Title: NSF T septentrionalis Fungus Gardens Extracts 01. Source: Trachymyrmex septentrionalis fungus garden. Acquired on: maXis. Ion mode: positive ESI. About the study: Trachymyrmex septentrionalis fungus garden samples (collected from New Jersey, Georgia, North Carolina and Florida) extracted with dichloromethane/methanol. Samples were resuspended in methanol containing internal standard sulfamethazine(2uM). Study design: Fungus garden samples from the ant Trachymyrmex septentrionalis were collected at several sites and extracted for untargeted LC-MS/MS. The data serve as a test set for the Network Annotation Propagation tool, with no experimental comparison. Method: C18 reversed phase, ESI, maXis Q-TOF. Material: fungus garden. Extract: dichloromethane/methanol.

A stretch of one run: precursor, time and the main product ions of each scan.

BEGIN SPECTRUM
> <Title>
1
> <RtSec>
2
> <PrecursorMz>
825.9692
peak_mz,relative abundance %
229.914,2
270.319,2
420.069,2
465.970,3
469.914,3
581.942,4
693.946,3
822.036,2
823.004,2
825.966,100
END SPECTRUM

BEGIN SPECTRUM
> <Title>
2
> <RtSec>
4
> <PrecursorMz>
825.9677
peak_mz,relative abundance %
337.903,2
469.916,2
564.947,2
581.940,3
583.923,3
693.944,11
695.942,3
714.498,3
822.025,2
825.965,100
END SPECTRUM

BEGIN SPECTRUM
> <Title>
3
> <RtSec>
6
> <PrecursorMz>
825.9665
peak_mz,relative abundance %
259.945,2
336.884,2
370.974,3
447.918,2
469.915,3
581.927,3
693.954,5
822.007,3
824.019,5
825.971,100
END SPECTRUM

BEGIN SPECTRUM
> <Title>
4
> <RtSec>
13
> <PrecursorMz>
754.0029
peak_mz,relative abundance %
336.895,6
427.916,8
468.923,6
559.933,8
602.212,7
711.961,100
712.955,11
713.954,16
END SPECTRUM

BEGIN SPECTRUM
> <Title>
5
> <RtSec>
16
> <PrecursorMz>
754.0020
peak_mz,relative abundance %
335.954,5
599.031,6
636.637,7
662.622,6
711.959,100
712.956,10
713.962,19
END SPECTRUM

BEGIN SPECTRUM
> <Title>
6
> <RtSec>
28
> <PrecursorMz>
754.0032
peak_mz,relative abundance %
272.933,6
348.956,5
373.923,6
375.940,5
457.976,5
579.919,7
711.963,100
712.966,15
713.954,27
714.964,6
END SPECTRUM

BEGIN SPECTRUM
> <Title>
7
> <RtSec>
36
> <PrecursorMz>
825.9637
peak_mz,relative abundance %
263.903,2
337.897,2
472.904,2
581.938,7
584.912,2
693.941,4
695.942,2
822.011,2
823.016,2
825.966,100
END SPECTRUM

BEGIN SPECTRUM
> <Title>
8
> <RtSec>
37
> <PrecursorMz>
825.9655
peak_mz,relative abundance %
135.079,2
416.937,2
467.930,2
581.928,3
581.995,2
693.959,3
695.949,2
822.033,4
823.008,3
825.968,100
END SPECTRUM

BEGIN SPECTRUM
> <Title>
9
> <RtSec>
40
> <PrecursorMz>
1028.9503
peak_mz,relative abundance %
541.961,8
542.878,9
582.890,7
632.881,13
634.876,7
918.934,10
922.007,8
1010.958,20
1011.976,10
1028.955,100
END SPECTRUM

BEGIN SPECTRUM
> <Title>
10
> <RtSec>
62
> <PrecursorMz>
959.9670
peak_mz,relative abundance %
233.080,11
393.079,20
442.981,15
443.507,16
450.871,10
485.983,19
507.498,12
612.061,10
957.995,100
958.120,13
END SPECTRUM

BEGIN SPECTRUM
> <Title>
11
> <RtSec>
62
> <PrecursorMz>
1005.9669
peak_mz,relative abundance %
273.971,16
346.982,19
387.008,15
407.862,13
862.031,13
922.006,14
923.018,12
943.986,95
944.968,20
1005.955,100
END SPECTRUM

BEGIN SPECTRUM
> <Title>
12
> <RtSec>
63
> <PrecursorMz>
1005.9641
peak_mz,relative abundance %
531.419,7
716.385,8
721.896,12
768.900,10
861.846,11
891.257,8
922.016,17
943.995,95
945.005,35
1005.956,100
END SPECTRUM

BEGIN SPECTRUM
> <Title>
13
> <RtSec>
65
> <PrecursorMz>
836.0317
peak_mz,relative abundance %
432.990,9
544.942,8
611.070,8
650.989,9
701.842,11
711.943,11
808.003,100
808.977,10
809.010,12
836.029,66
END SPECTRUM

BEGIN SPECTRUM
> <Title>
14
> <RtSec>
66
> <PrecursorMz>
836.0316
peak_mz,relative abundance %
239.088,17
273.006,17
438.925,18
593.024,15
631.583,19
667.109,15
807.889,15
807.997,97
808.988,18
836.035,100
END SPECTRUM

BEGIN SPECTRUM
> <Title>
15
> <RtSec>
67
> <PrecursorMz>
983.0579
peak_mz,relative abundance %
480.482,11
617.877,10
643.268,13
771.216,10
796.785,10
806.799,17
922.017,100
922.101,18
923.017,33
943.988,14
END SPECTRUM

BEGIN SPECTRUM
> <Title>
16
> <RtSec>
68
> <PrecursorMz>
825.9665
peak_mz,relative abundance %
251.931,4
345.907,3
525.920,3
581.937,4
623.018,4
693.947,5
816.348,3
822.025,7
823.027,6
825.971,100
END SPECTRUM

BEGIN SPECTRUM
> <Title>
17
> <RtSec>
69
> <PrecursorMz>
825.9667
peak_mz,relative abundance %
432.939,3
527.470,3
581.959,3
589.004,3
644.057,3
682.757,3
798.860,4
822.010,11
823.013,4
825.969,100
END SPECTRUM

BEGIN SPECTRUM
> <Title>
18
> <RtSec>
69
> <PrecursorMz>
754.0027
peak_mz,relative abundance %
378.079,8
403.928,9
413.276,14
484.898,9
487.936,12
548.931,12
572.468,10
711.958,100
712.955,20
713.951,36
END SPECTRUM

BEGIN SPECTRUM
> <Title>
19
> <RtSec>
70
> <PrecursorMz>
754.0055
peak_mz,relative abundance %
196.052,11
280.911,10
515.586,10
561.892,10
579.948,13
615.006,11
621.007,11
711.956,100
712.957,24
713.957,42
END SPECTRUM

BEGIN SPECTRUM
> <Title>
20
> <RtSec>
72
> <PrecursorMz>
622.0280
peak_mz,relative abundance %
224.020,11
274.928,11
290.991,15
346.830,11
362.896,11
503.972,11
540.014,27
543.994,17
558.022,17
622.029,100
END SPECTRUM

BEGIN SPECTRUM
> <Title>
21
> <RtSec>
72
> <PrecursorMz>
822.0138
peak_mz,relative abundance %
311.926,100
378.705,60
399.124,49
511.444,59
577.575,99
581.927,48
625.216,66
668.788,53
671.165,85
736.230,60
END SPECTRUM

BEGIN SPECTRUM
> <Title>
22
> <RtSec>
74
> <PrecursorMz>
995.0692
peak_mz,relative abundance %
195.093,15
533.522,24
596.293,14
692.789,14
778.936,12
899.186,19
922.014,100
923.008,28
923.265,14
924.000,21
END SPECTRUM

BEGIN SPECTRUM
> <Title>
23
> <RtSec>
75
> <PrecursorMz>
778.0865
peak_mz,relative abundance %
223.050,12
421.060,13
424.902,14
435.523,14
539.829,14
624.229,14
693.992,100
694.994,41
695.990,14
704.963,19
END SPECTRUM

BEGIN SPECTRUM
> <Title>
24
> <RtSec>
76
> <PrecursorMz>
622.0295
peak_mz,relative abundance %
228.894,8
317.898,13
334.895,9
348.022,8
386.900,12
422.899,8
477.985,15
539.992,15
619.916,8
622.026,100
END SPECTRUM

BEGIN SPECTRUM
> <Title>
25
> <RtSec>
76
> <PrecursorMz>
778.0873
peak_mz,relative abundance %
269.007,14
392.020,10
436.946,10
439.093,15
460.960,14
512.838,14
562.968,11
594.075,10
693.993,100
694.994,36
END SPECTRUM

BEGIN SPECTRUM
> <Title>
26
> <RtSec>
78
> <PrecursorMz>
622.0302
peak_mz,relative abundance %
277.070,13
411.971,7
451.925,7
454.027,10
538.933,7
540.016,11
540.999,10
558.021,7
602.020,8
622.027,100
END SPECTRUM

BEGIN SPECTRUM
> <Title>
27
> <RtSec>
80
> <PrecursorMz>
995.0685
peak_mz,relative abundance %
295.158,13
513.664,20
830.659,15
831.608,12
832.460,13
922.009,100
922.144,12
922.999,19
923.067,14
944.007,17
END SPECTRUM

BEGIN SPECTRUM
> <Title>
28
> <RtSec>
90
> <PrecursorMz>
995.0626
peak_mz,relative abundance %
465.029,12
532.995,15
589.802,9
640.805,13
656.907,9
701.706,15
730.823,8
922.013,100
923.002,37
924.017,12
END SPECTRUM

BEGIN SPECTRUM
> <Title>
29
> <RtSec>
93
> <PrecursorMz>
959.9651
peak_mz,relative abundance %
361.430,12
388.842,10
424.471,14
437.947,11
459.055,11
489.487,15
683.775,15
771.912,10
842.006,10
957.990,100
END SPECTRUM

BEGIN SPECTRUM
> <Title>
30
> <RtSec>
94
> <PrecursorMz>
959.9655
peak_mz,relative abundance %
281.097,12
335.957,18
378.892,17
430.350,13
560.892,21
642.888,17
682.843,14
752.995,14
829.789,12
957.994,100
END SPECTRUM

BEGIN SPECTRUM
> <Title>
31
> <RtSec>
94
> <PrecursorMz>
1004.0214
peak_mz,relative abundance %
225.140,9
463.779,14
631.074,9
700.980,11
884.020,10
922.039,14
922.120,9
943.995,100
944.986,28
988.508,10
END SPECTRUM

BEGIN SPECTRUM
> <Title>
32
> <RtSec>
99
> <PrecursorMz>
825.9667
peak_mz,relative abundance %
262.953,4
547.352,4
616.958,3
657.927,3
677.989,3
689.094,3
718.974,3
734.770,3
822.023,7
825.970,100
END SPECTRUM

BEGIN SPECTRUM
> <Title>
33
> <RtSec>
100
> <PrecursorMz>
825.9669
peak_mz,relative abundance %
205.014,3
339.227,4
351.959,3
438.022,3
542.815,3
581.937,3
613.023,3
784.013,3
822.027,14
825.966,100
END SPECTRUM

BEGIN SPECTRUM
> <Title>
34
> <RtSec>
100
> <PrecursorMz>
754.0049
peak_mz,relative abundance %
185.043,11
402.917,10
436.877,11
463.976,13
554.917,10
619.164,9
630.988,13
711.953,100
712.943,16
713.944,26
END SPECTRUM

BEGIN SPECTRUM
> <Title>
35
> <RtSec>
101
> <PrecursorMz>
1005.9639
peak_mz,relative abundance %
404.860,10
704.760,10
716.938,9
826.816,10
859.646,9
922.000,26
943.992,100
944.998,23
967.705,10
1005.971,80
END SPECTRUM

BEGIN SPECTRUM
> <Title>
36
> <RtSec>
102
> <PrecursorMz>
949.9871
peak_mz,relative abundance %
498.497,13
665.449,15
714.792,19
725.411,13
800.747,15
873.001,18
922.019,58
940.979,100
941.464,19
946.000,32
END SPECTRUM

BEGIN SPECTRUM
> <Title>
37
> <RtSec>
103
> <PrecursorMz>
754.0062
peak_mz,relative abundance %
426.969,8
458.978,7
524.814,9
587.251,9
628.939,11
676.021,8
711.959,100
712.029,9
712.956,17
713.949,31
END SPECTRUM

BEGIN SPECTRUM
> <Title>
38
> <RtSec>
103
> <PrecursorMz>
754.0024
peak_mz,relative abundance %
425.313,9
460.905,10
488.971,9
531.085,10
535.418,9
613.941,9
709.019,10
711.952,100
712.952,9
713.952,51
END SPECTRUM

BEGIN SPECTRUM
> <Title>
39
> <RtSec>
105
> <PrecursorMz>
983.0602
peak_mz,relative abundance %
295.072,13
442.496,13
464.983,11
469.100,11
526.518,16
760.000,12
922.009,100
923.028,53
924.031,11
944.023,13
END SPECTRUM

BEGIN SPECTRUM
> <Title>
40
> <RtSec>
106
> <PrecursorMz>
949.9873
peak_mz,relative abundance %
263.985,19
441.440,16
460.541,14
783.170,16
842.135,16
922.003,100
940.986,56
941.497,16
944.986,26
946.011,44
END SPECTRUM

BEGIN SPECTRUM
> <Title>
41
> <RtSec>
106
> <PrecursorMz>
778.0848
peak_mz,relative abundance %
325.043,17
567.909,13
581.055,11
610.909,12
621.047,11
626.874,10
630.928,12
656.855,12
693.990,100
694.992,35
END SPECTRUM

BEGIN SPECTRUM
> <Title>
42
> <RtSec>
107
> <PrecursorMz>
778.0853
peak_mz,relative abundance %
258.012,16
452.913,11
527.859,20
535.065,13
543.757,15
574.762,17
667.100,17
693.994,100
694.993,27
744.625,12
END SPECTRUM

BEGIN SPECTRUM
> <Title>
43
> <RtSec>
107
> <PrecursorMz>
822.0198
peak_mz,relative abundance %
323.051,16
329.951,13
385.997,14
522.765,12
531.895,12
550.766,11
561.943,19
640.394,15
680.487,11
822.023,100
END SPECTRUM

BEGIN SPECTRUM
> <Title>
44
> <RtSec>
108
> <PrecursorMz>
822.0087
peak_mz,relative abundance %
322.024,8
354.960,10
415.027,11
444.986,10
470.809,9
526.039,10
547.088,10
612.433,14
705.149,9
822.014,100
END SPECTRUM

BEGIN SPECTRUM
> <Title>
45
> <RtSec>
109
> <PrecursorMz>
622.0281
peak_mz,relative abundance %
185.945,9
318.968,9
332.916,8
439.537,12
451.021,9
477.977,9
478.032,9
540.022,24
558.026,9
622.024,100
END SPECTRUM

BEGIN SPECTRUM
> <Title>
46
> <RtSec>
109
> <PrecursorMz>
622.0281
peak_mz,relative abundance %
280.981,11
361.080,9
389.807,11
438.078,10
475.997,9
477.993,11
485.085,9
540.013,16
555.356,10
622.027,100
END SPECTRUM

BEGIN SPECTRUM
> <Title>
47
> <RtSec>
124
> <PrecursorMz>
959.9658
peak_mz,relative abundance %
390.963,15
480.481,10
632.361,12
662.924,11
676.748,12
705.851,11
735.706,10
789.997,12
807.708,14
957.992,100
END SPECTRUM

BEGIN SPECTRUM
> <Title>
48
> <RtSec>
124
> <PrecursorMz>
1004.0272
peak_mz,relative abundance %
251.051,10
369.458,11
520.718,10
752.736,8
780.963,7
922.012,21
943.997,100
944.988,14
945.997,19
985.987,8
END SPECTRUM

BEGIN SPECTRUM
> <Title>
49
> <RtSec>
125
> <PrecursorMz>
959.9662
peak_mz,relative abundance %
346.025,11
366.916,10
427.026,12
437.910,13
480.992,16
489.930,15
602.809,13
675.400,13
758.029,13
957.989,100
END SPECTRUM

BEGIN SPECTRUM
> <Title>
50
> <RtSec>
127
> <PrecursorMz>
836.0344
peak_mz,relative abundance %
181.086,11
215.033,10
367.033,9
451.944,9
512.196,10
676.012,10
808.004,100
808.175,9
809.007,12
836.031,50
END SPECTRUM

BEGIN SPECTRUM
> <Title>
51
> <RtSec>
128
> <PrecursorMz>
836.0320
peak_mz,relative abundance %
215.032,8
269.859,7
577.895,8
588.784,10
635.115,8
693.990,8
779.992,8
808.009,100
809.027,9
836.025,44
END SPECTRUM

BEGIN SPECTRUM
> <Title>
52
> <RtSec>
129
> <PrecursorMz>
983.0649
peak_mz,relative abundance %
348.857,11
424.469,9
433.964,18
468.412,10
600.724,10
682.405,9
716.964,9
723.798,9
922.006,100
923.013,31
END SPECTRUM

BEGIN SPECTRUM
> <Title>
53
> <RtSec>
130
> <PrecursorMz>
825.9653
peak_mz,relative abundance %
389.149,3
524.934,3
528.523,3
581.920,4
587.465,3
606.717,3
696.949,4
707.181,4
822.024,4
825.968,100
END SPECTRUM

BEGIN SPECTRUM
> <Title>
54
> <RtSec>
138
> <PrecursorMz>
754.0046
peak_mz,relative abundance %
301.073,9
359.948,9
473.764,14
501.921,10
515.928,10
538.938,10
601.982,10
711.959,100
712.960,20
713.951,37
END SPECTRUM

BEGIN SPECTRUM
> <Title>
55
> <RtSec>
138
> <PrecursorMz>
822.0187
peak_mz,relative abundance %
449.187,15
452.960,10
496.797,18
511.218,9
594.885,12
630.018,10
689.552,13
689.994,9
786.927,9
822.017,100
END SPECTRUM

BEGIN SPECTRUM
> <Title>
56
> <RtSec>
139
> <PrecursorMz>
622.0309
peak_mz,relative abundance %
273.060,9
332.894,12
369.141,10
383.917,9
445.123,9
477.143,13
539.996,13
558.018,19
570.751,9
622.030,100
END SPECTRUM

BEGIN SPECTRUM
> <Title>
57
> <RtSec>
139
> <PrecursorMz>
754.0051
peak_mz,relative abundance %
229.126,21
371.308,19
395.008,11
432.961,14
475.142,11
524.891,12
580.356,12
711.957,100
712.965,12
713.970,70
END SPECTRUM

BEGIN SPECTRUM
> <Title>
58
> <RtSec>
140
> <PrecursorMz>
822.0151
peak_mz,relative abundance %
382.850,27
413.320,28
512.967,27
513.005,27
538.974,37
618.842,27
621.182,28
642.711,26
709.356,31
822.015,100
END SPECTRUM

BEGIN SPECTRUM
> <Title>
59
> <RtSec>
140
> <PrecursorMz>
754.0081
peak_mz,relative abundance %
191.953,9
218.992,10
319.942,9
411.127,10
564.048,8
582.485,8
675.981,7
711.960,100
712.958,12
713.953,19
END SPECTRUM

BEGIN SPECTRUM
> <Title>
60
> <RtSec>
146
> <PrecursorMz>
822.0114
peak_mz,relative abundance %
430.999,43
481.071,51
537.484,53
539.997,44
544.923,46
573.055,47
582.808,49
599.069,42
750.053,55
822.006,100
END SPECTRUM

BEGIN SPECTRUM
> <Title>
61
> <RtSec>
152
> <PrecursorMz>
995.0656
peak_mz,relative abundance %
231.908,12
446.053,15
490.896,20
522.002,13
662.956,16
691.850,16
849.200,13
922.010,100
922.991,26
992.278,15
END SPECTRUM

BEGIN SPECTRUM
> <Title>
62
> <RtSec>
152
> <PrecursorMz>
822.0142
peak_mz,relative abundance %
246.064,13
251.125,11
302.156,10
408.912,8
418.949,9
575.889,9
619.984,14
620.979,18
671.263,10
822.019,100
END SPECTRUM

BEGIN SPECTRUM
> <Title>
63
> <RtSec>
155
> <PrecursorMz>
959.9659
peak_mz,relative abundance %
327.166,13
358.947,22
433.458,13
451.487,14
452.048,13
480.494,15
626.836,13
750.958,13
808.012,14
958.003,100
END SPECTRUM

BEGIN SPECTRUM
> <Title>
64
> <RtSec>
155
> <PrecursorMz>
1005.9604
peak_mz,relative abundance %
323.053,24
523.083,14
558.237,18
567.930,16
591.943,15
605.513,15
889.976,18
943.997,94
944.982,18
1005.956,100
END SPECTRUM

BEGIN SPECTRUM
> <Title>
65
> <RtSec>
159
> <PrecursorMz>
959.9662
peak_mz,relative abundance %
199.050,11
387.024,15
413.006,10
516.513,13
551.079,12
564.475,12
579.193,10
670.930,11
773.050,13
957.987,100
END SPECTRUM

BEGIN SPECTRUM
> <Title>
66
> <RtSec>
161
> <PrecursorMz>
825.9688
peak_mz,relative abundance %
236.086,5
358.118,6
610.981,5
620.073,5
633.192,5
794.898,5
822.001,6
822.029,6
823.039,5
825.968,100
END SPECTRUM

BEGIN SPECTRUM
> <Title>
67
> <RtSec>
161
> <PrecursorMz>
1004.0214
peak_mz,relative abundance %
516.490,20
520.022,23
522.157,19
562.919,17
588.923,17
623.528,19
670.569,17
742.772,18
943.994,100
945.005,62
END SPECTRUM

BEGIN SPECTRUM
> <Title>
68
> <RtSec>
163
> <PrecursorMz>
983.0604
peak_mz,relative abundance %
407.094,12
438.009,13
482.983,16
526.539,23
559.920,12
922.013,100
923.034,13
923.491,17
924.005,17
945.003,13
END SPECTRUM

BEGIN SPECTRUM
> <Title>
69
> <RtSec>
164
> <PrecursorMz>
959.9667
peak_mz,relative abundance %
218.046,10
221.118,11
379.105,12
554.825,9
587.925,11
616.448,14
672.998,10
746.038,10
760.831,10
957.985,100
END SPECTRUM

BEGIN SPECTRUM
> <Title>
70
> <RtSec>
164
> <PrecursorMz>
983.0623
peak_mz,relative abundance %
424.071,10
434.477,11
589.984,10
617.217,10
695.097,11
708.945,11
720.733,9
922.013,100
923.017,24
943.990,11
END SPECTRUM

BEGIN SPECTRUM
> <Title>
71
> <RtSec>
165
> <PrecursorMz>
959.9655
peak_mz,relative abundance %
410.183,9
535.471,11
604.426,10
607.934,8
668.423,10
669.164,8
688.815,8
719.924,11
814.049,9
957.987,100
END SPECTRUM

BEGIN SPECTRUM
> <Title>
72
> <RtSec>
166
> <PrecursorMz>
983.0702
peak_mz,relative abundance %
262.995,8
355.076,9
385.094,12
492.120,13
592.872,9
620.027,9
725.874,8
922.005,100
923.019,37
943.999,13
END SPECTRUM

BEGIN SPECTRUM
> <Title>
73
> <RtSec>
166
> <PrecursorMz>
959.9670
peak_mz,relative abundance %
329.194,16
436.944,17
451.480,15
498.513,27
543.055,16
591.962,16
751.812,18
902.007,21
916.734,16
957.998,100
END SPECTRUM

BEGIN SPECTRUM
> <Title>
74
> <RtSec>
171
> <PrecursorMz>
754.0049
peak_mz,relative abundance %
291.047,7
316.064,8
474.913,7
480.946,8
538.602,8
543.945,7
689.241,8
711.959,100
712.967,17
713.966,24
END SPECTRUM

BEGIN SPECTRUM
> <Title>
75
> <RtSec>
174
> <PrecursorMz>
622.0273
peak_mz,relative abundance %
287.949,9
414.924,10
444.928,9
447.526,8
471.074,9
511.144,12
525.286,10
539.998,8
559.006,9
622.028,100
END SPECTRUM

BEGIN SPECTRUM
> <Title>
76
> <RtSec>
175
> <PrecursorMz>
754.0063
peak_mz,relative abundance %
353.064,11
432.905,11
452.961,9
483.796,11
499.416,10
515.448,10
587.021,10
711.957,100
712.969,32
713.953,56
END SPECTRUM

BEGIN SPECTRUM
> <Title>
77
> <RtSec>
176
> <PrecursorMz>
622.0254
peak_mz,relative abundance %
322.104,14
334.928,14
353.916,14
363.130,12
371.083,12
375.952,12
441.070,12
470.033,12
540.009,20
622.025,100
END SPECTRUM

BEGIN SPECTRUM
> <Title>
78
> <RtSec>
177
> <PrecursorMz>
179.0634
peak_mz,relative abundance %
164.038,6
179.065,100
END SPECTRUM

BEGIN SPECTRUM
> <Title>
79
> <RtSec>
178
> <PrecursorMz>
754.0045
peak_mz,relative abundance %
300.949,9
386.931,10
523.009,9
559.382,12
561.995,9
579.935,12
597.973,12
709.024,10
711.960,100
713.953,22
END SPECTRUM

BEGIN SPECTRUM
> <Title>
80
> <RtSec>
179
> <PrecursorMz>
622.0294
peak_mz,relative abundance %
316.828,2
351.957,3
452.095,3
476.003,2
477.993,2
525.294,20
526.299,6
540.006,26
558.020,6
622.029,100
END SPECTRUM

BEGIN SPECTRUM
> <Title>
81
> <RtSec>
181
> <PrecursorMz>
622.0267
peak_mz,relative abundance %
180.064,7
364.967,10
380.158,9
400.984,9
481.047,8
499.049,8
504.762,7
525.290,100
526.285,17
622.030,76
END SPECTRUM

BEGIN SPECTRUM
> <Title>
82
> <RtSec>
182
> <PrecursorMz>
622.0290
peak_mz,relative abundance %
337.062,10
358.028,11
415.056,9
525.300,48
526.295,20
540.009,16
578.525,14
593.967,13
594.038,12
622.025,100
END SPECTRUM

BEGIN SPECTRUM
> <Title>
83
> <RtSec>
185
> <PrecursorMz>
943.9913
peak_mz,relative abundance %
387.009,10
424.476,7
480.480,11
480.981,12
508.507,7
509.325,7
629.110,7
677.009,8
902.005,18
943.991,100
END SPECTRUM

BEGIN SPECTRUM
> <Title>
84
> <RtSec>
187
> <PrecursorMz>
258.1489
peak_mz,relative abundance %
178.073,7
184.092,7
185.101,19
186.099,16
195.081,22
198.065,38
210.041,5
213.089,100
214.094,28
225.048,6
END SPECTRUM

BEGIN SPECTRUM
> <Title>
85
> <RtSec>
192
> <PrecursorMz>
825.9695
peak_mz,relative abundance %
377.112,5
519.078,4
585.121,5
600.032,5
607.484,5
695.952,5
755.066,6
822.020,14
823.021,6
825.966,100
END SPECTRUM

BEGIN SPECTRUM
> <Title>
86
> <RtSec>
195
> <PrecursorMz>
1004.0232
peak_mz,relative abundance %
277.158,21
442.016,26
585.576,21
621.539,25
654.488,21
677.403,23
922.022,23
943.990,100
945.024,34
951.237,20
END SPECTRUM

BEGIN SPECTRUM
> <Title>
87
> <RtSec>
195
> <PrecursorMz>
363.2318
peak_mz,relative abundance %
197.055,9
199.033,10
222.188,8
238.217,100
239.225,18
255.111,10
255.242,8
304.881,9
305.129,11
315.084,7
END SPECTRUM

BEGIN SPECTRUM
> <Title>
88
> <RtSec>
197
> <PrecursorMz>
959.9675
peak_mz,relative abundance %
207.101,13
375.151,10
385.239,11
547.055,11
575.069,11
582.073,14
667.994,10
742.608,11
742.684,10
957.992,100
END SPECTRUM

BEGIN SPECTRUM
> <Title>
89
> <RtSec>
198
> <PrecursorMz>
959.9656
peak_mz,relative abundance %
271.157,9
300.052,9
365.071,12
473.770,9
647.418,9
671.948,10
714.092,10
787.915,13
924.288,11
957.997,100
END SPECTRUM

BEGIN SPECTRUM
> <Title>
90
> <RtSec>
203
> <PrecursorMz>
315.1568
peak_mz,relative abundance %
174.072,31
208.091,19
217.169,18
253.070,17
256.260,17
272.101,27
286.031,18
286.182,19
313.171,21
315.158,100
END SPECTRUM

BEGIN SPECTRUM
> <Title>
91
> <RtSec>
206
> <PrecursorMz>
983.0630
peak_mz,relative abundance %
499.091,13
537.582,22
559.188,12
673.980,13
674.938,15
677.362,14
741.887,13
750.945,17
922.022,100
923.009,24
END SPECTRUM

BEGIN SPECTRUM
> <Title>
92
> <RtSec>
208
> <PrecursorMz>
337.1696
peak_mz,relative abundance %
164.037,18
217.153,18
268.060,26
277.097,45
293.155,19
315.150,19
315.661,17
321.123,58
335.145,21
337.170,100
END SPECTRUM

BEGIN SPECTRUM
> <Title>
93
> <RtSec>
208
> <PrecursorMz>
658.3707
peak_mz,relative abundance %
235.030,5
299.060,5
364.999,5
378.004,5
380.213,5
416.074,5
489.329,5
541.658,5
553.924,4
658.365,100
END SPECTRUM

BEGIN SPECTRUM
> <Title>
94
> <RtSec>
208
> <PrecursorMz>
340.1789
peak_mz,relative abundance %
192.042,46
207.061,63
225.100,100
243.101,46
244.042,53
244.113,64
247.018,45
278.929,46
317.156,58
322.061,47
END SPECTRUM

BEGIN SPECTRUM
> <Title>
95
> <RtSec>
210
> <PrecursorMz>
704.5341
peak_mz,relative abundance %
335.082,5
344.988,5
357.073,5
423.148,5
555.987,5
564.988,5
595.049,6
672.389,6
701.394,100
702.397,65
END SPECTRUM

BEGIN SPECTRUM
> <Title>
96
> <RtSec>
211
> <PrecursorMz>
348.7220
peak_mz,relative abundance %
190.084,51
193.084,60
209.136,47
230.989,51
244.089,47
259.205,100
269.094,56
283.059,49
298.030,67
304.009,51
END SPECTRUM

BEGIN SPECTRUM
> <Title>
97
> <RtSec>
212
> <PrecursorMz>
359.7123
peak_mz,relative abundance %
174.073,94
179.993,70
204.115,60
216.122,100
240.111,84
245.072,92
250.116,54
250.164,58
253.192,50
269.198,55
END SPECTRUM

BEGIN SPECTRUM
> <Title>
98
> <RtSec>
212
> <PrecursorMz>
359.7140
peak_mz,relative abundance %
183.111,67
193.984,70
216.125,93
217.122,66
228.123,100
307.108,80
317.161,66
324.207,70
337.157,70
357.113,71
END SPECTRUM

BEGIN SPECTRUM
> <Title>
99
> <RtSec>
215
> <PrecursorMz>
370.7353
peak_mz,relative abundance %
189.108,78
190.168,89
209.052,69
209.111,74
216.064,71
237.109,60
287.007,80
288.088,68
309.018,72
347.192,100
END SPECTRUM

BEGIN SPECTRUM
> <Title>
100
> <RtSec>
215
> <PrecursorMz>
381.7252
peak_mz,relative abundance %
189.045,44
196.086,100
217.110,74
240.111,63
249.122,71
255.065,47
315.164,49
359.176,50
359.681,63
373.189,42
END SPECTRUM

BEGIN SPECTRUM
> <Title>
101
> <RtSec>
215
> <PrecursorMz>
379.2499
peak_mz,relative abundance %
218.100,27
236.090,31
248.021,32
262.125,100
284.141,29
303.110,35
317.147,40
339.121,34
359.186,32
359.681,62
END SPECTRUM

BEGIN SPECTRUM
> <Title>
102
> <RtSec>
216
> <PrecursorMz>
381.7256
peak_mz,relative abundance %
219.020,36
219.115,38
240.113,36
262.127,38
284.143,46
286.155,33
321.134,37
332.172,39
359.192,100
361.177,34
END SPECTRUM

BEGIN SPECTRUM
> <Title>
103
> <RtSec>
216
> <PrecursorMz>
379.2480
peak_mz,relative abundance %
203.022,70
218.098,71
239.062,89
252.232,69
284.132,69
323.075,73
337.163,100
342.100,77
359.181,95
365.156,74
END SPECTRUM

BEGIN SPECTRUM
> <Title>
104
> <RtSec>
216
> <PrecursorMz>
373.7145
peak_mz,relative abundance %
217.113,74
242.061,80
256.125,89
262.063,90
285.114,100
290.995,67
293.115,79
301.023,66
304.126,73
355.885,63
END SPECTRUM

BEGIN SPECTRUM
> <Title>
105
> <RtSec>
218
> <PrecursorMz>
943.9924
peak_mz,relative abundance %
170.998,12
357.075,15
374.076,14
424.476,16
497.479,14
534.461,14
536.008,13
551.148,12
639.631,14
943.994,100
END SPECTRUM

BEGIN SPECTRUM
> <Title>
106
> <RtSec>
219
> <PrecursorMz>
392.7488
peak_mz,relative abundance %
203.120,65
206.131,49
257.161,62
277.056,61
283.091,70
333.145,59
339.016,50
353.244,56
375.186,100
391.206,79
END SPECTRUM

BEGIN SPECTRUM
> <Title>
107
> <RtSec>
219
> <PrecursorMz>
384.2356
peak_mz,relative abundance %
177.049,11
178.124,19
182.105,11
183.148,87
196.065,11
199.093,17
205.132,100
237.093,12
253.063,12
269.110,12
END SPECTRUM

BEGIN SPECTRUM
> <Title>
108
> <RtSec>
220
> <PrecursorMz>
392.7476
peak_mz,relative abundance %
177.109,24
192.066,25
208.095,100
238.129,24
247.129,24
263.021,26
311.022,34
331.129,42
346.212,34
359.134,30
END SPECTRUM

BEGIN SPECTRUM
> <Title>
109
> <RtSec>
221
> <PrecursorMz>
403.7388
peak_mz,relative abundance %
205.130,50
212.007,60
240.112,100
262.123,55
281.059,55
313.221,49
376.192,73
381.198,56
383.192,49
401.710,61
END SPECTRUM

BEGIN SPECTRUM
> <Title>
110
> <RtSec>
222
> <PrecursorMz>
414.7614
peak_mz,relative abundance %
201.086,59
207.097,67
256.050,58
259.138,57
307.087,60
356.101,63
368.124,88
395.212,57
396.368,100
402.066,64
END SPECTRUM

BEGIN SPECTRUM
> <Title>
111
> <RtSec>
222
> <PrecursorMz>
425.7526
peak_mz,relative abundance %
217.109,23
227.068,25
263.127,18
277.089,40
284.136,19
321.135,19
347.136,24
350.176,21
375.200,27
403.212,100
END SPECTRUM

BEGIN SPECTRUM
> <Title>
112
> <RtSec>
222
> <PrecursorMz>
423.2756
peak_mz,relative abundance %
177.109,32
212.019,33
225.088,52
262.123,43
274.038,29
360.695,29
389.198,29
391.190,30
403.211,100
403.709,65
END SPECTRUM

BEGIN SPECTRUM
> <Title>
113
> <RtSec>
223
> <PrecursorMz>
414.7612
peak_mz,relative abundance %
187.145,68
213.093,100
221.144,71
222.010,78
250.938,71
283.064,95
289.106,71
299.116,75
313.162,81
333.964,68
END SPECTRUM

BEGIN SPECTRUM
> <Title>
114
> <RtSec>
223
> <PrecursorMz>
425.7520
peak_mz,relative abundance %
138.109,26
183.074,30
221.147,27
262.129,33
284.136,27
300.154,26
335.078,24
375.194,47
387.245,26
403.213,100
END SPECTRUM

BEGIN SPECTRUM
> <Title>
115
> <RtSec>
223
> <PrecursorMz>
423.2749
peak_mz,relative abundance %
218.104,66
222.069,62
233.069,71
233.087,76
249.117,56
256.052,60
262.121,87
284.146,100
315.118,71
403.206,80
END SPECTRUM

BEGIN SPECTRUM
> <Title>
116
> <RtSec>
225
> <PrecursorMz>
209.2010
peak_mz,relative abundance %
191.123,11
209.200,100
END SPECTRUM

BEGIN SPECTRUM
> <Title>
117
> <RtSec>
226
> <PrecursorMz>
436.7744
peak_mz,relative abundance %
199.124,34
221.152,34
259.116,30
265.168,26
287.057,87
288.055,100
306.163,29
391.051,28
404.231,29
419.216,32
END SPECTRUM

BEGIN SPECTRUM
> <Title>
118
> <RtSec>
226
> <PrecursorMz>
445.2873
peak_mz,relative abundance %
177.113,82
195.119,76
198.995,70
221.137,100
306.999,70
329.060,75
331.171,97
409.195,78
425.218,68
425.721,100
END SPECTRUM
